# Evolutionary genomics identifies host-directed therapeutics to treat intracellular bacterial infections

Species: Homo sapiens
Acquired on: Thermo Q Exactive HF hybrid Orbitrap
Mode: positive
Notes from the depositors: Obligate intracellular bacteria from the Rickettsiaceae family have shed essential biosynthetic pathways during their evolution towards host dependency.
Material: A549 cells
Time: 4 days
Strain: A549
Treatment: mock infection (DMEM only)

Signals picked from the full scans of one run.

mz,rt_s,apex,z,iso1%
1018.645,90,3.2e6,1,82
619.460,90,1.2e6,1,39
1004.615,90,1.1e6,1,87
525.253,90,1.1e6,-,-
982.629,90,9.5e5,1,72
263.047,90,3.1e6,1,21
431.235,90,2.0e6,1,39
375.172,90,1.8e6,-,-
319.109,90,1.3e6,-,-
555.335,90,1.0e6,-,-
1017.687,90,1.0e6,-,-
550.306,90,7.8e5,-,-
788.595,91,8.9e6,1,60
301.789,91,1.5e6,-,-
672.348,91,1.1e6,1,50
996.573,91,8.3e5,-,-
532.128,91,7.4e5,-,-
302.305,91,9.6e6,1,24
661.507,91,8.5e6,-,-
689.538,91,3.3e6,1,47
1030.627,91,1.2e6,-,-
284.295,91,1.1e6,-,-
544.338,92,3.7e6,-,-
663.513,92,1.1e6,-,-
618.440,92,7.7e5,-,-
454.293,92,7.1e6,1,23
575.354,92,9.8e5,-,-
434.340,93,4.0e6,1,24
476.275,93,9.8e5,-,-
332.331,93,2.4e6,1,29
603.404,93,2.1e6,1,41
598.351,93,8.3e5,1,42
480.309,94,4.9e6,1,25
532.306,95,1.8e6,1,27
502.291,95,1.1e6,1,28
546.318,95,7.7e5,1,32
448.291,96,5.5e6,1,26
425.215,96,4.5e6,1,22
403.233,96,2.8e6,1,22
490.338,96,8.8e5,1,30
504.353,96,8.2e5,1,33
556.304,96,2.7e6,1,33
624.389,97,1.0e6,1,36
300.290,98,1.1e6,1,23
400.342,98,9.2e6,1,26
551.382,98,5.9e6,1,29
528.394,99,4.7e6,-,-
544.338,99,2.3e6,-,-
574.351,100,6.0e6,1,31
527.342,100,3.8e6,1,32
487.353,101,5.0e6,1,26
601.335,101,1.9e6,1,33
623.317,101,8.8e5,1,33
583.324,101,1.5e6,1,27
492.324,102,1.1e6,1,33
480.310,103,5.1e6,1,24
548.371,103,1.8e6,1,31
562.402,103,1.3e6,1,37
502.292,103,1.0e6,1,30
576.418,103,8.9e5,1,38
520.356,103,8.9e5,1,37
526.314,103,2.4e6,1,26
502.327,103,1.3e6,1,29
284.331,104,1.4e6,1,17
532.304,104,9.8e6,1,30
554.285,104,1.4e6,1,37
510.356,104,8.0e5,1,30
576.267,104,7.4e5,1,32
572.332,105,2.2e6,1,35
504.343,106,5.6e6,1,23
600.366,106,1.1e6,1,31
460.280,107,3.3e6,1,29
426.358,108,4.0e6,1,31
268.300,108,3.0e6,1,21
402.358,109,3.4e6,1,25
538.351,109,1.0e6,1,31
508.304,109,9.8e6,1,27
530.286,109,1.4e6,1,28
367.284,109,7.8e5,1,22
552.268,109,7.8e5,1,26
558.320,110,1.0e6,1,31
440.314,110,2.6e6,1,25
284.295,111,2.0e6,1,18
608.393,111,1.6e6,1,36
548.372,111,1.0e6,-,-
510.356,112,1.0e6,1,28
506.361,112,4.0e6,1,30
326.378,112,1.3e6,1,25
452.337,115,2.4e6,1,28
429.262,115,2.3e6,1,28
407.279,115,9.6e5,1,25
314.305,116,3.2e6,1,21
530.360,116,8.5e5,1,30
251.047,116,7.7e5,1,12
408.230,116,7.3e5,1,26
464.314,117,4.3e6,1,24
576.367,117,2.0e6,1,37
512.416,118,8.5e5,1,34
468.390,119,1.0e6,1,30
424.364,120,1.0e6,1,26
